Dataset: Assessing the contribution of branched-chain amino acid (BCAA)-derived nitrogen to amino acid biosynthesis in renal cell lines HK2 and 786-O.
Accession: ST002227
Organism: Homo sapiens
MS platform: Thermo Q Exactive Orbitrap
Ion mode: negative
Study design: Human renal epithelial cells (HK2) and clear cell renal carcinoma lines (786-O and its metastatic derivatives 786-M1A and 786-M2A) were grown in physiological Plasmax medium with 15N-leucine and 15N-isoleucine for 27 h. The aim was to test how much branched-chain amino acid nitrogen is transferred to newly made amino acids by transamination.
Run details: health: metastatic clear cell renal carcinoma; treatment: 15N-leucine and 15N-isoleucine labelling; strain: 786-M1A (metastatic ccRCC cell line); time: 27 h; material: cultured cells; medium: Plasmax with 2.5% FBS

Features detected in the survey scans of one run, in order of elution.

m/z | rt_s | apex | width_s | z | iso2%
346.844 | 950 | 9.9e4 | 156 | - | -
219.184 | 950 | 7.7e4 | 89 | - | -
94.993 | 952 | 5.7e5 | 14 | - | -
142.917 | 952 | 1.7e5 | 104 | - | -
126.905 | 956 | 3.1e5 | 6 | - | -
105.936 | 959 | 7.6e5 | 14 | - | -
102.056 | 959 | 2.2e5 | 48 | - | -
107.934 | 961 | 3.6e5 | 18 | - | -
76.970 | 961 | 1.9e5 | 15 | - | -
138.019 | 966 | 5.8e5 | 12 | - | -
156.942 | 966 | 5.6e5 | 125 | - | -
94.993 | 967 | 6.0e5 | 14 | - | -
98.024 | 967 | 2.5e5 | 62 | - | -
78.959 | 968 | 2.1e5 | 12 | - | -
121.029 | 970 | 6.6e5 | 12 | - | -
84.009 | 971 | 6.0e5 | 27 | - | -
78.919 | 971 | 1.9e5 | 14 | - | -
125.900 | 971 | 1.5e5 | 9 | - | -
94.993 | 972 | 6.3e5 | 5 | - | -
144.975 | 972 | 5.2e5 | 44 | - | -
80.917 | 972 | 2.3e5 | 40 | - | -
99.925 | 972 | 1.1e5 | 43 | - | -
190.918 | 972 | 5.3e4 | 114 | - | -
76.970 | 974 | 2.0e5 | 12 | - | -
78.959 | 975 | 2.0e5 | 23 | - | -
96.977 | 976 | 2.2e5 | 8 | - | -
85.029 | 976 | 1.3e5 | 14 | - | -
125.900 | 976 | 1.3e5 | 5 | - | -
115.003 | 976 | 9.6e4 | 13 | - | -
256.890 | 976 | 5.9e4 | 141 | - | -
452.808 | 976 | 5.1e4 | 85 | - | -
76.970 | 979 | 1.8e5 | 6 | - | -
138.019 | 980 | 5.8e5 | 15 | - | -
126.905 | 980 | 3.2e5 | 26 | - | -
94.993 | 983 | 6.6e5 | 13 | - | -
80.917 | 983 | 2.1e5 | 18 | - | -
294.178 | 983 | 5.5e4 | 220 | - | -
96.977 | 984 | 2.0e5 | 6 | - | -
219.186 | 984 | 8.2e4 | 71 | - | -
105.936 | 986 | 7.1e5 | 30 | - | -
96.977 | 988 | 2.3e5 | 59 | - | -
95.980 | 989 | 3.4e5 | 27 | - | -
107.934 | 989 | 3.2e5 | 27 | - | -
121.029 | 990 | 6.7e5 | 45 | - | -
102.056 | 990 | 2.2e5 | 37 | - | -
115.003 | 990 | 9.3e4 | 44 | - | -
94.993 | 992 | 6.5e5 | 6 | - | -
126.905 | 992 | 3.3e5 | 34 | - | -
281.150 | 992 | 1.2e5 | 220 | - | -
219.163 | 993 | 7.0e4 | 13 | - | -
85.029 | 994 | 1.3e5 | 68 | - | -
142.050 | 994 | 6.9e4 | 76 | - | -
94.993 | 997 | 7.4e5 | 9 | - | -
125.900 | 997 | 1.7e5 | 21 | - | -
84.009 | 998 | 6.0e5 | 30 | - | -
164.939 | 998 | 5.1e4 | 94 | - | -
105.936 | 999 | 7.5e5 | 27 | - | -
107.934 | 999 | 3.2e5 | 9 | - | -
76.970 | 999 | 2.0e5 | 22 | - | -
78.919 | 999 | 1.8e5 | 8 | - | -
83.036 | 1001 | 5.7e4 | 181 | - | -
134.961 | 1002 | 1.8e5 | 217 | - | -
308.882 | 1003 | 5.1e4 | 45 | - | -
94.993 | 1004 | 7.5e5 | 11 | - | -
95.980 | 1004 | 3.2e5 | 30 | - | -
120.972 | 1004 | 1.5e5 | 88 | - | -
76.970 | 1006 | 2.0e5 | 24 | - | -
84.009 | 1010 | 5.9e5 | 6 | - | -
107.934 | 1010 | 3.6e5 | 14 | - | -
219.163 | 1010 | 6.7e4 | 24 | - | -
78.919 | 1011 | 1.8e5 | 33 | - | -
80.917 | 1013 | 2.1e5 | 39 | - | -
172.969 | 1013 | 7.8e4 | 140 | - | -
80.012 | 1015 | 2.3e5 | 48 | - | -
125.900 | 1015 | 2.0e5 | 18 | - | -
341.868 | 1015 | 6.2e4 | 49 | - | -
156.942 | 1016 | 7.7e5 | 45 | - | -
122.967 | 1016 | 2.6e5 | 49 | - | -
146.965 | 1017 | 7.7e5 | 21 | - | -
84.009 | 1017 | 6.0e5 | 10 | - | -
87.008 | 1017 | 1.2e5 | 64 | - | -
414.846 | 1020 | 5.1e4 | 30 | - | -
98.024 | 1022 | 2.3e5 | 49 | - | -
126.905 | 1024 | 3.0e5 | 10 | - | -
89.024 | 1024 | 2.2e5 | 42 | - | -
125.900 | 1024 | 1.8e5 | 17 | - | -
94.964 | 1024 | 9.3e4 | 184 | - | -
94.983 | 1024 | 5.2e4 | 37 | - | -
118.009 | 1025 | 7.7e4 | 109 | - | -
84.009 | 1028 | 5.6e5 | 13 | - | -
120.972 | 1028 | 1.8e5 | 21 | - | -
115.003 | 1028 | 8.8e4 | 7 | - | -
361.864 | 1028 | 5.6e4 | 46 | - | -
121.029 | 1030 | 6.6e5 | 18 | - | -
140.978 | 1030 | 2.6e5 | 32 | - | -
126.905 | 1032 | 2.8e5 | 11 | - | -
160.949 | 1033 | 6.4e4 | 58 | - | -
107.934 | 1034 | 4.0e5 | 15 | - | -
102.056 | 1034 | 2.0e5 | 21 | - | -
120.972 | 1034 | 1.7e5 | 13 | - | -
467.827 | 1034 | 5.8e4 | 6 | - | -
167.851 | 1035 | 3.1e5 | 163 | - | -
123.902 | 1037 | 5.9e5 | 28 | - | -
129.055 | 1037 | 2.1e5 | 68 | - | -
100.981 | 1037 | 7.0e4 | 15 | - | -
219.163 | 1037 | 6.6e4 | 14 | - | -
169.849 | 1038 | 5.5e5 | 119 | - | -
101.980 | 1038 | 2.3e5 | 45 | - | -
171.847 | 1038 | 1.5e5 | 99 | - | -
662.769 | 1038 | 8.4e4 | 6 | - | -
180.951 | 1038 | 6.2e4 | 13 | - | -
84.990 | 1039 | 2.8e5 | 6 | - | -
118.951 | 1039 | 2.1e5 | 15 | - | -
140.965 | 1039 | 2.1e5 | 18 | 1 | 14
125.900 | 1039 | 2.0e5 | 8 | - | -
682.765 | 1039 | 8.3e4 | 10 | - | -
130.963 | 1039 | 5.9e4 | 9 | - | -
115.003 | 1039 | 5.7e4 | 6 | - | -
107.934 | 1040 | 4.4e5 | 11 | - | -
180.957 | 1040 | 3.2e5 | 10 | - | -
196.935 | 1040 | 2.9e5 | 11 | - | -
115.040 | 1040 | 2.2e5 | 40 | - | -
136.962 | 1040 | 1.6e5 | 11 | - | -
134.985 | 1040 | 1.3e5 | 11 | - | -
182.955 | 1040 | 6.6e4 | 8 | - | -
182.931 | 1040 | 5.4e4 | 8 | - | -
129.092 | 1042 | 4.5e5 | 95 | - | -
112.985 | 1042 | 9.4e4 | 163 | - | -
94.029 | 1042 | 8.2e4 | 22 | - | -
158.943 | 1043 | 3.6e5 | 33 | - | -
100.982 | 1043 | 3.6e5 | 6 | - | -
246.929 | 1043 | 2.4e5 | 9 | - | -
266.928 | 1043 | 2.4e5 | 8 | - | -
200.957 | 1043 | 2.3e5 | 14 | - | -
180.926 | 1043 | 1.7e5 | 22 | - | -
224.915 | 1044 | 5.2e5 | 28 | - | -
306.896 | 1044 | 2.2e5 | 26 | - | -
228.941 | 1045 | 6.5e5 | 19 | - | -
100.975 | 1045 | 2.9e5 | 6 | - | -
124.983 | 1045 | 2.2e5 | 22 | - | -
141.981 | 1045 | 2.0e5 | 9 | - | -
180.970 | 1045 | 1.7e5 | 12 | - | -
344.876 | 1047 | 7.3e5 | 17 | - | -
100.988 | 1047 | 6.9e5 | 8 | - | -
434.842 | 1047 | 6.8e5 | 19 | - | -
311.891 | 1047 | 5.9e5 | 10 | - | -
100.989 | 1047 | 4.6e5 | 9 | - | -
370.871 | 1047 | 3.7e5 | 9 | - | -
162.937 | 1047 | 3.6e5 | 14 | - | -
500.814 | 1047 | 3.0e5 | 9 | - | -
495.838 | 1047 | 2.8e5 | 6 | - | -
288.886 | 1047 | 2.6e5 | 11 | - | -
486.853 | 1047 | 2.6e5 | 15 | - | -
321.914 | 1047 | 1.9e5 | 14 | - | -
306.921 | 1047 | 1.7e5 | 9 | - | -
147.962 | 1047 | 1.2e5 | 6 | - | -
286.889 | 1047 | 1.1e5 | 11 | - | -
162.952 | 1048 | 8.0e5 | 10 | - | -
162.965 | 1048 | 6.9e5 | 8 | - | -
162.980 | 1048 | 4.7e5 | 10 | - | -
264.907 | 1048 | 4.2e5 | 11 | - | -
580.310 | 1048 | 3.5e5 | 11 | 2 | -
290.931 | 1048 | 2.9e5 | 6 | - | -
381.879 | 1048 | 2.9e5 | 13 | - | -
372.892 | 1048 | 2.3e5 | 15 | - | -
340.908 | 1048 | 1.5e5 | 15 | - | -
191.950 | 1048 | 9.6e4 | 19 | - | -
295.404 | 1049 | 7.7e5 | 15 | - | -
719.260 | 1049 | 6.3e5 | 9 | 2 | -
417.855 | 1049 | 6.3e5 | 13 | - | -
188.930 | 1049 | 5.9e5 | 19 | - | -
168.961 | 1049 | 5.1e5 | 23 | - | -
400.889 | 1049 | 4.6e5 | 8 | - | -
621.813 | 1049 | 4.2e5 | 13 | - | -
228.968 | 1049 | 4.0e5 | 21 | - | -
574.818 | 1049 | 4.0e5 | 13 | - | -
556.804 | 1049 | 3.9e5 | 10 | - | -
228.946 | 1049 | 3.7e5 | 17 | - | -
162.969 | 1049 | 3.6e5 | 8 | - | -
588.833 | 1049 | 3.6e5 | 11 | - | -
359.891 | 1049 | 3.5e5 | 13 | - | -
100.995 | 1049 | 3.0e5 | 6 | - | -
165.973 | 1049 | 2.5e5 | 13 | - | -
376.887 | 1049 | 2.5e5 | 4 | - | -
213.971 | 1049 | 2.4e5 | 14 | - | -
138.998 | 1049 | 2.3e5 | 14 | - | -
523.818 | 1049 | 2.2e5 | 6 | - | -
334.959 | 1049 | 2.1e5 | 14 | - | -
352.861 | 1049 | 1.5e5 | 9 | - | -
172.963 | 1049 | 1.3e5 | 9 | - | -
294.955 | 1049 | 1.2e5 | 15 | - | -
396.860 | 1049 | 1.2e5 | 11 | - | -
349.389 | 1049 | 1.0e5 | 8 | - | -
568.831 | 1051 | 6.9e5 | 13 | - | -
123.970 | 1051 | 5.5e5 | 21 | - | -
696.776 | 1051 | 5.3e5 | 12 | - | -
633.292 | 1051 | 4.9e5 | 10 | 2 | -
674.795 | 1051 | 4.6e5 | 9 | - | -
100.982 | 1051 | 4.0e5 | 18 | - | -
436.843 | 1051 | 3.5e5 | 21 | - | -
